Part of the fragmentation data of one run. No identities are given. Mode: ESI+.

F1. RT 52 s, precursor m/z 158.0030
- Low: 129.979
- Mid: 78.997; 111.968
- High: 97.008; 106.992; 125.003

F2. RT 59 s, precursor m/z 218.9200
- Mid: 80.948; 90.977
- High: 82.945

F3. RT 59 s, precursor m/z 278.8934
- Low: 82.945; 201.047; 261.149
- Mid: 149.024; 233.118
- High: 80.948; 164.921; 219.057

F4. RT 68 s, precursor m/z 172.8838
- Mid: 90.903; 99.003; 128.951; 131.930; 132.004; 146.961
- High: 122.019; 149.941; 150.014; 172.884

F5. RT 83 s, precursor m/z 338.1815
- Mid: 320.171
- High: 88.076; 98.060; 112.076; 118.086; 132.102; 142.086; 160.097; 174.113; 338.183

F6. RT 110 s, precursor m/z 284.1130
- Low: 141.055; 193.086
- Mid: 175.075; 178.086; 194.118; 220.097; 224.092; 266.103
- High: 238.108; 284.110

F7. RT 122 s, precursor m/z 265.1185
- Low: 81.045; 122.072; 149.097; 174.079; 179.082; 221.130; 247.071
- Mid: 229.099
- High: 247.109; 265.120

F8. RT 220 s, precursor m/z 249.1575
- Low: 99.044; 188.094; 203.119; 216.090
- High: 231.113; 249.158

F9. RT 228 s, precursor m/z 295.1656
- Mid: 86.097; 91.054; 119.049; 150.078; 249.127; 249.161; 277.119; 277.154
- High: 136.076; 295.167

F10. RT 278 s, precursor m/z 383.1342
- High: 213.091; 227.107; 231.102; 273.113; 291.124; 301.108; 319.118; 347.114; 365.127; 383.129

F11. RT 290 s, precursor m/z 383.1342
- High: 245.117; 255.103; 259.096; 273.113; 291.123; 301.107; 319.119; 337.129; 347.113; 365.126

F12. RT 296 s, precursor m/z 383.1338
- High: 229.123; 273.112; 301.107; 301.144; 319.118; 337.127; 347.113; 347.151; 365.126; 383.128

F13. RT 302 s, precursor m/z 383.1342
- High: 227.108; 255.102; 259.097; 273.113; 301.108; 319.118; 337.128; 347.113; 347.150; 365.122

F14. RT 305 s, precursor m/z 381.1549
- High: 229.123; 271.133; 299.128; 317.103; 317.140; 335.151; 345.135; 363.108; 363.147; 381.157

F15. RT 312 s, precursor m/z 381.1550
- High: 257.118; 271.133; 299.128; 317.102; 317.139; 335.150; 345.135; 363.108; 363.148; 381.157

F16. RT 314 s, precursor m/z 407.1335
- Mid: 269.118; 297.113; 315.124; 343.156
- High: 343.117; 361.127; 371.153; 389.118; 389.168; 407.132

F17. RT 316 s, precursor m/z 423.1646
- High: 285.113; 295.134; 313.144; 331.119; 341.140; 359.111; 359.152; 387.145; 405.118; 405.163

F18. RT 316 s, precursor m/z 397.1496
- High: 245.117; 269.118; 273.113; 287.128; 315.123; 333.134; 351.146; 361.129; 379.139; 397.146

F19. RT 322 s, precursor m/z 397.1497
- High: 241.124; 245.117; 269.118; 287.128; 315.123; 333.133; 351.146; 361.129; 379.139; 397.145

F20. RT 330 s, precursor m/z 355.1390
- High: 203.107; 231.102; 245.118; 263.127; 273.113; 291.123; 309.131; 319.118; 337.129; 355.135

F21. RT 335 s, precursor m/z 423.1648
- High: 295.133; 299.128; 313.144; 331.154; 341.139; 359.150; 369.132; 377.163; 387.142; 405.157

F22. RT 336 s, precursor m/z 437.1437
- High: 299.129; 327.123; 327.159; 355.155; 373.121; 373.169; 391.141; 401.164; 419.121; 419.180

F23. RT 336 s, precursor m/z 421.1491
- Mid: 311.127; 329.138; 339.159; 357.171; 375.143; 385.171; 403.179
- High: 357.133; 403.133; 421.147

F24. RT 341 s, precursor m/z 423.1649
- High: 253.122; 299.128; 313.144; 341.139; 345.134; 359.150; 377.164; 387.147; 405.157; 423.170

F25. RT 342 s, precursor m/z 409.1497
- High: 257.118; 299.128; 317.139; 327.124; 327.160; 345.134; 363.145; 373.125; 391.137; 409.146

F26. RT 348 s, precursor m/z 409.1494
- High: 285.112; 299.129; 317.139; 327.124; 345.134; 363.146; 373.125; 391.133; 391.185; 409.146

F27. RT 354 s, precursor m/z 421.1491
- Mid: 283.132; 329.137; 339.158; 357.168; 385.170; 403.186
- High: 357.133; 375.142; 403.134; 421.145

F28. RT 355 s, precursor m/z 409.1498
- High: 257.118; 299.129; 327.123; 345.134; 363.145; 373.126; 373.167; 391.134; 391.185; 409.145

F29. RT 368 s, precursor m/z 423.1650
- High: 173.096; 253.123; 271.134; 313.144; 341.139; 359.150; 377.162; 387.141; 405.153; 423.163

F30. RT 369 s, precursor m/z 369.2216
- Low: 78.045; 259.133; 287.128; 305.138; 333.133; 351.144
- Mid: 164.082
- High: 113.060; 141.085; 369.222

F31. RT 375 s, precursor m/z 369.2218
- Low: 78.045; 287.128; 305.139; 333.134; 351.145
- Mid: 164.082
- High: 113.060; 141.085; 369.222

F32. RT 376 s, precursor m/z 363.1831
- Mid: 161.063; 271.133; 299.128; 317.139; 327.160; 345.134; 345.171
- High: 113.060; 135.048; 363.184

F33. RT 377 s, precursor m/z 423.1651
- High: 253.122; 267.138; 299.128; 313.144; 341.139; 359.149; 377.163; 387.140; 405.152; 423.162

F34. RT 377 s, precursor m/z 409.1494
- High: 241.123; 299.128; 327.123; 327.159; 345.133; 345.171; 363.144; 373.168; 391.130; 391.181

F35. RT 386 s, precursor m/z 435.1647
- Mid: 203.107; 297.149; 325.144; 371.186; 399.135; 417.195
- High: 371.146; 389.155; 417.148; 435.162

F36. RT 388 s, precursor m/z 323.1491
- Mid: 131.071; 171.117; 203.107; 217.122; 231.139; 277.144; 287.128
- High: 259.133; 305.139; 323.147

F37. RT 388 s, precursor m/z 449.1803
- Mid: 86.097
- High: 325.144; 339.160; 367.154; 367.192; 385.166; 403.176; 413.159; 431.169; 449.186

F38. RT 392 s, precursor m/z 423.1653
- High: 157.101; 253.122; 299.128; 313.144; 341.137; 359.147; 387.137; 387.189; 405.149; 405.202

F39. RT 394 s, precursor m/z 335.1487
- Mid: 157.101; 225.128; 229.123; 243.138; 257.117; 271.133; 289.144; 299.128; 317.138
- High: 335.147

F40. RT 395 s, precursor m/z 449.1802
- Mid: 157.102; 339.161; 357.171; 371.149; 413.160
- High: 171.118; 367.154; 385.165; 431.171; 449.185

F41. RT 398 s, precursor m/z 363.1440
- Mid: 157.101; 317.175
- High: 271.133; 299.128; 299.165; 317.139; 327.160; 345.133; 345.170; 363.142

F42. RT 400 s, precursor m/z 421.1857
- High: 269.154; 283.133; 297.149; 311.165; 339.160; 357.133; 357.171; 375.183; 385.167; 403.179

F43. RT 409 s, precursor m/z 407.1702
- Mid: 119.086; 297.149; 329.138
- High: 283.133; 325.143; 343.154; 361.166; 371.149; 389.155; 407.167

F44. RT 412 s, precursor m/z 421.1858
- High: 297.149; 308.959; 311.165; 339.159; 357.133; 357.170; 367.155; 385.166; 403.136; 403.180

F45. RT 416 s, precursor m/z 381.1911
- High: 145.101; 299.164; 317.139; 317.175; 335.150; 345.133; 345.170; 363.141; 363.184; 381.195

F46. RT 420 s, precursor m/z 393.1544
- Mid: 283.133; 301.144; 329.139; 347.149; 357.133; 357.171; 375.186
- High: 329.175; 375.140; 393.152

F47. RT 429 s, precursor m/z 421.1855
- Mid: 135.080; 269.152; 297.148; 329.175; 339.160; 375.183
- High: 357.171; 385.163; 403.175; 421.190

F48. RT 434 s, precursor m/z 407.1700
- Mid: 297.148; 315.160; 325.143; 343.192; 371.145; 371.189
- High: 343.154; 361.166; 389.157; 407.166

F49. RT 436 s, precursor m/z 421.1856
- Mid: 173.096; 297.149; 311.164; 315.159; 375.181
- High: 339.160; 357.170; 385.162; 403.175; 421.189

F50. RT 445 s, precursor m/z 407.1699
- Mid: 261.110; 297.147; 325.179; 343.152; 343.185; 371.146; 371.188; 389.203
- High: 389.153; 407.166

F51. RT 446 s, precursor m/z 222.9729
- Low: 121.065
- Mid: 177.127; 205.122
- High: 95.060; 96.068; 222.973

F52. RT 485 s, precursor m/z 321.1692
- Mid: 119.086; 133.101; 171.117; 173.133; 215.143; 257.154; 275.164; 285.148; 303.159
- High: 321.168

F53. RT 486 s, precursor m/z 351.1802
- Mid: 159.117; 245.154; 259.169; 269.154; 287.165; 305.175; 315.159; 333.170
- High: 101.060; 351.178

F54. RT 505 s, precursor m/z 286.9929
- Low: 135.080; 171.117; 187.148; 269.117; 269.150
- Mid: 95.086; 223.169; 286.993
- High: 145.065; 160.088

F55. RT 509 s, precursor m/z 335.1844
- Mid: 133.101; 159.117; 243.138; 271.170; 289.143; 289.180; 299.165; 317.138; 317.175
- High: 335.184

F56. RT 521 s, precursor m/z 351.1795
- Mid: 119.086; 159.117; 171.117; 231.139; 269.154; 287.164; 305.175; 315.160
- High: 333.170; 351.178

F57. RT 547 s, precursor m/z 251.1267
- Low: 95.086; 233.151
- Mid: 111.044; 121.029
- High: 149.060; 205.123; 233.118; 251.126

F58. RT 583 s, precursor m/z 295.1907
- High: 93.070; 95.049; 107.086; 111.044; 119.086; 121.101; 133.101; 249.185; 277.180; 295.189

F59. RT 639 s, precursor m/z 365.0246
- Low: 101.023; 123.080; 138.104
- Mid: 177.091; 192.115; 223.097; 226.180
- High: 205.086; 220.110; 238.120

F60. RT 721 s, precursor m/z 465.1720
- Low: 85.029; 191.037; 221.117; 246.092; 274.124
- Mid: 260.108; 342.271; 442.157; 460.167
- High: 385.293

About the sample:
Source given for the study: environmental samples
Instrument: Q Exactive
Sample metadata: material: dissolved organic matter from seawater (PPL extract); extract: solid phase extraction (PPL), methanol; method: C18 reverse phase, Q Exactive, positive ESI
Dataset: Lab ETNP 2017 and 2018
Accession: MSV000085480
